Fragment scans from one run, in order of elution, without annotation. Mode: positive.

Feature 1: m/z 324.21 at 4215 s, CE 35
268.1476/999

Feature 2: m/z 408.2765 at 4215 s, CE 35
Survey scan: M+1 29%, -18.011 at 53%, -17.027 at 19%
187.1771/165, 219.2069/490, 268.2115/316, 327.0684/391, 341.4139/193, 342.3959/153, 358.7911/188, 372.2751/367, 390.2003/999, 391.2691/258

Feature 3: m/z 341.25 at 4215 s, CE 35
211.0043/41, 260.7337/44, 299.2598/44, 323.2819/999, 324.1215/59, 332.1585/44

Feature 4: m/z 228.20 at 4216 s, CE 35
127.0017/44, 175.0869/495, 193.1716/999, 210.1620/494, 211.0838/859

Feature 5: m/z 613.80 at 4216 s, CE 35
183.9426/240, 362.3143/999, 370.1244/436, 395.4580/185, 411.2239/463, 425.1550/158, 472.2390/259, 477.8188/266, 507.0959/172, 533.7093/169

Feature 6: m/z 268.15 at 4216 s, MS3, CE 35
212.0322/999, 252.0464/68

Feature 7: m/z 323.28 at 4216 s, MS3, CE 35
111.1260/181, 128.6871/186, 167.1411/171, 168.9814/158, 245.5324/180, 247.4355/210, 251.2258/191, 279.4732/164, 283.4321/166, 305.4113/999

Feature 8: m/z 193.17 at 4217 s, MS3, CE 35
133.0458/76, 135.0295/78, 146.9863/59, 175.1308/999

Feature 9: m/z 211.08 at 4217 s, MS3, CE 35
133.0388/56, 151.2669/59, 175.1297/422, 193.0777/999

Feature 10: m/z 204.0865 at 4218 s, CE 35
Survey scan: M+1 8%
95.9548/173, 96.9080/46, 113.9797/671, 125.9657/230, 137.9437/271, 143.9923/214, 149.9097/62, 156.0365/166, 167.9263/999, 186.0899/412

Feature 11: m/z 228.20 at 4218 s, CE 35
96.9702/43, 151.0107/52, 175.0690/427, 193.0604/999, 210.2206/472, 211.1788/798

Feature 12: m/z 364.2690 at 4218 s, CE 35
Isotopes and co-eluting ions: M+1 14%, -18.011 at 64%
108.8559/125, 185.1198/311, 203.0645/539, 275.1967/209, 293.1978/145, 305.1305/132, 324.6800/171, 327.9089/227, 346.0638/999, 347.1393/365

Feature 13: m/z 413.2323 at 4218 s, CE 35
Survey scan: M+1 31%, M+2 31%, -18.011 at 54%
241.1456/172, 251.2811/128, 255.1297/98, 265.2834/110, 268.9793/190, 283.0722/189, 299.2726/290, 311.2219/109, 313.3576/86, 395.3983/999

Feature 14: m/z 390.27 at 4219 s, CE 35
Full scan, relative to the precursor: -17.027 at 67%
283.3259/99, 299.7276/215, 336.4094/182, 341.2368/606, 341.9785/79, 346.4042/120, 355.0426/999, 359.1115/78, 372.4082/277, 373.3068/686

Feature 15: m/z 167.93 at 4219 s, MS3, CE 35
84.0744/57, 96.0002/63, 98.7596/51, 107.8827/74, 109.9670/779, 122.1046/144, 125.9459/502, 126.9057/100, 138.0856/274, 149.9761/999

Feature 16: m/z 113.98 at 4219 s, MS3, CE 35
95.9149/999

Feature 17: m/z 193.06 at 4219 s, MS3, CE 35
108.8878/68, 133.0107/55, 135.1239/126, 175.1476/999

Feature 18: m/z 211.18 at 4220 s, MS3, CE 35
109.1231/44, 122.3649/43, 175.1920/313, 193.1650/999

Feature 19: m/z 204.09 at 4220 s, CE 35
95.9988/170, 113.9662/646, 125.9566/170, 137.9155/316, 143.9908/139, 150.0341/87, 156.0250/197, 167.9992/999, 186.0578/318

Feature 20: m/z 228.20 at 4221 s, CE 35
151.0561/48, 175.1129/467, 193.0815/994, 210.1309/454, 211.0340/999

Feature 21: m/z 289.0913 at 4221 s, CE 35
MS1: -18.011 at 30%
126.9908/695, 144.9605/322, 162.9796/107, 214.9294/93, 240.8946/190, 244.1214/120, 252.9554/160, 258.2399/198, 259.0480/146, 271.0116/999

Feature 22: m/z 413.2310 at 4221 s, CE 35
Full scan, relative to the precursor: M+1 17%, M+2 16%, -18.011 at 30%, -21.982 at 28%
267.9683/131, 285.2437/128, 299.0971/377, 325.2674/265, 327.1109/177, 339.2624/176, 343.3524/177, 357.3136/139, 390.7754/108, 395.2502/999

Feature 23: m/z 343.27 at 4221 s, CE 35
301.2493/53, 325.2835/999

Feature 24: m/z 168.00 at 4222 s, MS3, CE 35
95.9329/48, 98.9453/50, 109.9125/921, 125.9824/999, 127.0165/260, 138.0144/927, 150.1213/983

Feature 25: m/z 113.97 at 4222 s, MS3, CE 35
96.0165/999

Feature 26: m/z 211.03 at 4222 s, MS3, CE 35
151.0514/46, 175.2071/507, 193.1574/999

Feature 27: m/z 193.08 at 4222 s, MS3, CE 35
80.8433/53, 93.0591/50, 112.9610/89, 133.0408/61, 135.0247/112, 147.1542/57, 175.0691/999

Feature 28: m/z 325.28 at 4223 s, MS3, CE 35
109.2530/94, 150.5941/71, 191.1021/73, 205.3280/135, 223.2144/117, 241.0356/102, 247.3823/210, 265.3962/94, 289.1310/131, 307.2429/999

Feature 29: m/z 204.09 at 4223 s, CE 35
95.8832/143, 113.9044/703, 125.9270/213, 137.9487/302, 144.0343/129, 150.0745/82, 156.0115/152, 167.9999/999, 186.0333/348

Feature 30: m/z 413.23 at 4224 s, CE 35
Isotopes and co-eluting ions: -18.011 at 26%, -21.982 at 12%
241.1181/137, 269.2155/210, 271.1271/85, 281.9771/103, 299.2017/145, 311.2441/107, 325.3479/199, 339.2799/110, 376.9996/118, 395.2550/999

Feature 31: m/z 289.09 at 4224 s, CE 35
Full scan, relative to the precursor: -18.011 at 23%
126.9717/943, 200.0783/223, 206.9694/149, 223.0485/190, 228.7881/174, 253.1068/572, 253.8096/85, 258.9981/89, 261.2022/60, 271.0154/999

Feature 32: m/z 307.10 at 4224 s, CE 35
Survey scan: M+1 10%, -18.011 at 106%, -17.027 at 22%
145.0895/289, 175.0581/95, 199.0187/122, 217.1686/126, 242.9991/95, 249.1135/211, 261.1580/142, 271.1131/452, 288.9904/999, 290.1490/94

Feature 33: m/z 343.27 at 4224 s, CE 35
255.1238/41, 307.2397/81, 325.3324/999

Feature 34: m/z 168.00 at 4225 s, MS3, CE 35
97.8734/116, 108.9185/46, 109.9906/906, 121.9410/42, 125.9100/937, 126.8736/220, 137.7422/312, 149.9679/999

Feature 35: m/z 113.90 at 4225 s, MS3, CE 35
95.8698/999

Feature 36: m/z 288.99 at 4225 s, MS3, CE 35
135.0713/119, 172.7531/198, 223.1140/187, 231.0598/369, 242.7971/229, 244.4046/97, 245.3178/99, 253.1288/197, 260.9049/363, 271.0570/999

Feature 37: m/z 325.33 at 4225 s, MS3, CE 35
95.0575/133, 140.9124/72, 168.9186/81, 183.0894/97, 221.5575/60, 223.1983/77, 247.4018/203, 251.4413/74, 269.3627/96, 307.2921/999

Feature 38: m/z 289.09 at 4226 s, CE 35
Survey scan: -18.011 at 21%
126.9025/658, 144.8625/259, 198.8827/161, 200.1979/71, 222.8694/95, 225.0545/157, 241.0240/143, 253.0689/404, 271.0110/999, 280.1049/458

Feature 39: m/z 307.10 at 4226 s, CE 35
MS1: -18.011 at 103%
145.0474/502, 156.8124/66, 211.0117/71, 216.9957/102, 243.1625/93, 261.0546/84, 271.2080/218, 277.1827/59, 279.0428/104, 289.1313/999

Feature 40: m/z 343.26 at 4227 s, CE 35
307.2515/57, 325.2016/999

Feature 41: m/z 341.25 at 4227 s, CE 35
247.1936/59, 305.3584/53, 323.2915/999

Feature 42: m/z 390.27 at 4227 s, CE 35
205.1405/86, 226.8189/106, 229.0957/110, 288.0754/206, 312.7193/83, 341.1810/999, 346.4068/117, 348.9821/88, 355.1673/877, 373.2106/362

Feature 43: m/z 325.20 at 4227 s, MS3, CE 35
165.2642/145, 170.9111/243, 177.1289/296, 185.0334/169, 197.0526/276, 209.1483/218, 225.0094/117, 243.3038/234, 247.2222/314, 307.3011/999

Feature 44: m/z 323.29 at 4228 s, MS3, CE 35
135.1576/154, 143.2065/200, 155.1963/146, 158.8963/421, 169.1074/283, 182.9545/145, 247.2805/592, 279.0720/438, 287.1820/123, 305.1942/999

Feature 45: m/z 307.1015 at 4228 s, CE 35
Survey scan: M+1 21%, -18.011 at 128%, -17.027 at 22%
145.0138/450, 181.0728/53, 223.0840/77, 247.1777/50, 249.0192/72, 253.0971/80, 261.1063/163, 270.9977/166, 289.0904/999, 297.8284/56

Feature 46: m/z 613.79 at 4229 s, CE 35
325.1350/222, 393.3051/441, 459.1378/340, 475.3786/659, 523.6678/658, 554.7663/163, 567.5073/262, 577.4839/290, 595.3828/999, 596.4777/641

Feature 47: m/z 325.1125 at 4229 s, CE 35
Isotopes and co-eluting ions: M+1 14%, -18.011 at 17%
145.8118/139, 162.9600/293, 163.9382/195, 198.1284/125, 236.0410/279, 245.2171/330, 269.1801/997, 270.2270/312, 289.7526/999, 308.2137/704

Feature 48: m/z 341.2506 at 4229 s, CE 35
120.9721/45, 247.1446/51, 323.2675/999, 332.2974/89

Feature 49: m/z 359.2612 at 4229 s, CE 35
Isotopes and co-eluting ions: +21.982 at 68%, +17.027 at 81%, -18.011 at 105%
231.0695/62, 251.2450/190, 269.1572/102, 299.0457/41, 323.1047/56, 341.3534/999, 342.3192/90

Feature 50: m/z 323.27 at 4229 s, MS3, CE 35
144.8928/158, 168.9300/211, 183.0881/477, 199.1553/173, 246.9919/238, 263.2115/231, 267.3942/354, 277.2512/225, 287.1060/181, 305.2646/999

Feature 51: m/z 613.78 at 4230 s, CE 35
307.1717/844, 317.2162/457, 375.7407/589, 393.4089/493, 407.3276/775, 452.3990/510, 535.1636/443, 539.5190/479, 595.2204/974, 596.3676/999

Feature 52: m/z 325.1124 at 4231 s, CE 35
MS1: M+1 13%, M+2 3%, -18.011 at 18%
254.0774/68, 259.8591/70, 268.0722/189, 269.1341/999, 270.1777/167, 272.0912/117, 280.2461/96, 288.8223/51, 289.8367/351, 308.2424/231

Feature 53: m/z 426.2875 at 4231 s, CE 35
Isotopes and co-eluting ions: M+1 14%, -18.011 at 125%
166.9400/248, 212.9880/272, 281.2053/301, 291.0604/269, 303.2262/172, 335.7098/228, 366.0883/409, 408.0136/999, 408.6719/218, 409.4361/506

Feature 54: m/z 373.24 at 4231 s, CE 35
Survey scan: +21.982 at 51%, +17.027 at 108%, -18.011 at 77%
199.9555/86, 210.9452/266, 279.2936/216, 281.2656/99, 282.8863/253, 311.2323/71, 336.9817/145, 345.1343/82, 355.1951/999, 363.7997/151

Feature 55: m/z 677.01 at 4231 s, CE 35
424.4387/344, 460.3719/418, 497.3621/447, 515.3626/999, 587.3060/506, 599.6635/727, 614.4879/241, 636.9890/703, 641.1494/657, 653.9908/411

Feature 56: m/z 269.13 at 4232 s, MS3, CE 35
184.1246/42, 212.2453/311, 213.1606/999

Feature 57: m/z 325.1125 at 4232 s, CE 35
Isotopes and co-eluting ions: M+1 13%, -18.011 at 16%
126.9435/54, 247.0718/46, 253.1868/44, 259.2573/42, 268.2167/677, 269.2658/630, 271.0168/284, 279.2653/42, 289.0668/999, 307.1870/265

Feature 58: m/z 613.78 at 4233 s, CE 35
318.1726/293, 443.3036/162, 451.3162/290, 456.6721/145, 493.2864/465, 513.1260/170, 564.3326/344, 568.1802/421, 577.3229/143, 595.3538/999

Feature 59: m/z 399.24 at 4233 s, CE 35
254.9634/92, 257.1474/86, 269.2704/69, 305.2113/116, 311.2847/142, 313.2285/136, 327.3001/121, 352.1724/53, 353.3489/75, 381.3181/999

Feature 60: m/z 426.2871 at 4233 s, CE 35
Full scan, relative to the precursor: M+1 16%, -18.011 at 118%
145.0086/160, 187.1385/329, 308.3437/146, 311.3600/255, 366.2592/151, 380.2101/177, 390.7654/173, 399.3373/170, 408.3133/999, 409.0254/303

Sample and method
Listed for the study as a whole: food metagenome, blank sample
Instrument: LTQ-FT (Thermo Fisher Scientific)
This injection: organism: food metagenome; food: Honey
Title: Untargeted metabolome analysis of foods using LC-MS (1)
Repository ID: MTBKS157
